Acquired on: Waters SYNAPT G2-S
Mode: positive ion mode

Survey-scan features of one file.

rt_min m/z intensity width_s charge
6.42 100.964 6.9e2 94 -
6.42 173.062 3.4e2 27 -
6.42 189.036 3.4e2 30 -
6.42 275.071 2.7e2 27 -
6.46 229.124 2.3e2 20 -
6.51 358.198 3.9e2 26 -
6.51 187.110 3.8e2 13 -
6.51 282.077 3.7e2 37 -
6.51 381.002 2.7e2 19 -
6.54 195.116 2.4e2 18 -
6.58 239.168 1.0e3 15 -
6.58 170.110 3.2e2 22 -
6.61 194.132 1.3e3 17 -
6.61 335.195 8.0e2 17 -
6.61 130.169 7.6e2 29 -
6.61 313.212 3.5e2 15 -
6.61 235.190 2.8e2 21 -
6.64 159.112 9.8e2 21 -
6.64 209.134 4.7e2 24 -
6.64 114.974 4.4e2 51 -
6.67 138.982 5.0e2 64 -
6.67 144.994 3.7e2 42 -
6.67 281.101 3.6e2 21 -
6.67 247.113 3.5e2 17 -
6.67 143.084 3.0e2 17 -
6.67 183.114 2.7e2 19 -
6.73 133.096 1.3e3 9 -
6.73 321.156 7.4e2 15 -
6.73 89.066 5.5e2 53 -
6.73 167.031 3.9e2 24 -
6.76 316.238 5.2e2 43 -
6.76 211.111 4.0e2 30 -
6.76 179.121 3.5e2 26 -
6.76 115.063 3.3e2 32 -
6.80 117.078 3.1e2 15 -
6.83 231.138 1.1e3 45 -
6.83 104.017 9.9e2 86 -
6.83 418.169 4.8e2 22 -
6.83 333.040 4.8e2 23 -
6.83 91.061 3.9e2 19 -
6.86 116.985 5.9e2 22 -
6.86 139.974 4.9e2 45 -
6.86 275.072 4.5e2 24 -
6.86 166.047 4.3e2 73 -
6.86 223.113 4.1e2 47 -
6.86 184.059 4.0e2 19 -
6.86 133.075 3.9e2 38 -
6.89 140.079 5.1e2 60 -
6.89 145.046 4.9e2 88 -
6.89 127.543 4.9e2 36 -
6.89 177.141 4.4e2 58 -
6.89 130.977 3.4e2 30 -
6.89 140.972 3.0e2 19 -
6.95 297.048 4.4e2 26 -
6.95 358.141 3.8e2 22 -
6.98 111.977 8.0e2 51 -
6.98 99.976 5.3e2 21 -
6.98 115.973 3.8e2 25 -
7.02 246.882 5.6e2 92 -
7.02 156.093 3.5e2 34 -
7.02 267.142 3.4e2 34 -
7.02 479.262 2.9e2 15 -
7.05 114.100 7.7e2 17 -
7.05 136.123 4.0e2 39 -
7.05 139.085 4.0e2 23 -
7.05 207.115 3.5e2 34 -
7.08 138.052 8.8e2 23 -
7.08 149.035 8.8e2 31 -
7.08 133.096 7.3e2 34 -
7.08 114.975 6.2e2 27 -
7.08 142.972 5.2e2 53 -
7.08 143.970 4.5e2 67 -
7.08 365.135 4.3e2 23 -
7.08 253.124 3.2e2 19 -
7.14 174.199 8.5e2 28 -
7.14 112.976 4.2e2 25 -
7.14 98.980 2.9e2 21 -
7.17 287.104 9.8e2 25 -
7.17 303.057 6.9e2 30 -
7.17 295.082 5.7e2 45 -
7.17 155.987 4.2e2 23 -
7.20 229.122 6.4e2 25 -
7.20 177.088 5.5e2 26 -
7.20 237.129 4.8e2 13 -
7.20 274.114 4.2e2 32 -
7.20 902.400 4.1e2 29 -
7.24 173.094 1.4e3 21 -
7.24 944.406 1.1e3 23 -
7.24 396.981 8.4e2 46 -
7.24 237.061 4.4e2 13 -
7.24 239.169 4.0e2 25 -
7.24 127.989 3.2e2 21 -
7.27 120.065 1.2e3 9 -
7.27 171.163 9.5e2 29 -
7.27 223.111 4.8e2 13 -
7.27 241.084 3.9e2 15 -
7.27 97.010 3.1e2 23 -
7.27 280.120 2.8e2 33 -
7.30 177.125 5.1e2 15 -
7.30 155.083 4.9e2 25 -
7.30 93.077 4.5e2 15 -
7.36 231.118 1.1e3 31 -
7.36 217.974 4.1e2 25 -
7.39 267.086 1.3e3 23 -
7.39 249.042 9.2e2 27 -
7.39 275.169 5.4e2 10 -
7.39 268.043 4.2e2 47 -
7.39 115.063 3.6e2 34 -
7.43 279.117 1.0e3 23 -
7.43 135.091 8.2e2 15 -
7.43 165.104 4.8e2 25 -
7.46 171.114 6.1e2 23 -
7.49 225.076 1.1e3 15 -
7.49 253.039 1.1e3 42 -
7.49 446.296 1.0e3 8 -
7.49 195.117 8.0e2 33 -
7.49 150.140 5.8e2 23 -
7.49 144.994 5.2e2 38 -
7.49 211.112 5.2e2 21 -
7.49 164.156 4.1e2 45 -
7.49 128.039 3.2e2 15 -
7.53 251.146 7.1e2 37 -
7.53 211.149 6.4e2 21 -
7.53 209.131 5.8e2 13 -
7.53 123.090 5.0e2 21 -
7.58 236.066 8.5e2 30 -
7.58 225.127 8.2e2 27 -
7.58 241.082 5.3e2 20 -
7.58 238.141 5.1e2 17 -
7.62 293.070 1.1e3 21 -
7.62 239.140 8.7e2 21 -
7.62 245.156 7.5e2 15 -
7.62 580.401 6.9e2 9 -
7.62 287.013 6.7e2 15 -
7.62 283.174 6.6e2 21 -
7.62 153.102 6.6e2 25 -
7.62 263.063 6.5e2 33 -
7.62 237.063 5.4e2 18 -
7.62 199.077 5.3e2 25 -
7.62 323.209 5.0e2 13 -
7.62 137.107 4.9e2 29 -
7.65 199.111 7.1e2 27 -
7.65 125.106 5.9e2 17 -
7.65 131.940 5.1e2 17 -
7.65 283.072 3.5e2 13 -
7.65 281.102 3.5e2 25 -
7.68 213.129 1.4e3 18 -
7.68 213.981 9.6e2 15 -
7.68 172.126 8.3e2 31 -
7.68 296.041 5.8e2 35 -
7.68 167.120 5.7e2 23 -
7.68 93.076 5.3e2 10 -
7.72 231.141 7.1e2 18 -
7.72 256.106 6.6e2 25 -
7.75 269.080 1.5e3 49 -
7.75 341.059 6.7e2 19 -
7.81 569.264 1.6e3 19 -
7.81 1028.443 1.3e3 19 -
7.81 204.103 1.3e3 17 -
7.81 186.091 9.0e2 14 -
7.81 141.994 6.4e2 52 -
7.81 149.056 5.9e2 32 -
7.81 193.137 5.0e2 23 -
7.84 400.155 9.3e2 16 -
7.84 131.096 7.8e2 37 -
7.84 181.100 7.4e2 41 -
7.84 1096.497 6.5e2 10 -
7.88 256.109 1.6e3 22 -
7.88 741.315 1.1e3 23 -
7.88 365.134 5.2e2 29 -
7.91 860.385 1.6e3 12 -
7.91 193.084 1.5e3 43 -
7.91 289.185 1.3e3 27 -
7.91 836.349 6.4e2 16 -
7.95 311.068 8.3e2 16 -
8.01 446.103 1.4e3 27 -
8.01 135.090 8.4e2 17 -
8.01 357.077 6.7e2 21 -
8.01 209.133 6.6e2 29 -
8.04 413.161 1.0e3 31 -
8.04 149.107 7.5e2 49 -
8.04 211.096 6.6e2 29 -
8.07 236.067 1.4e3 27 -
8.11 174.026 1.0e3 143 -
8.14 285.154 1.6e3 8 -
8.14 287.148 1.4e3 8 -
8.14 117.101 1.4e3 10 -
8.14 267.084 1.1e3 100 -
8.14 287.170 1.0e3 19 -
8.14 342.204 8.0e2 20 -
8.14 165.104 7.1e2 33 -
8.14 148.088 5.6e2 12 -
8.14 127.085 5.5e2 16 -
8.18 213.980 9.8e2 14 -
8.18 152.071 8.9e2 23 -
8.18 115.064 6.0e2 27 -
8.23 203.123 5.7e2 16 -
8.27 291.135 1.4e3 10 -
8.27 172.136 1.2e3 25 -
8.27 167.120 9.1e2 49 -
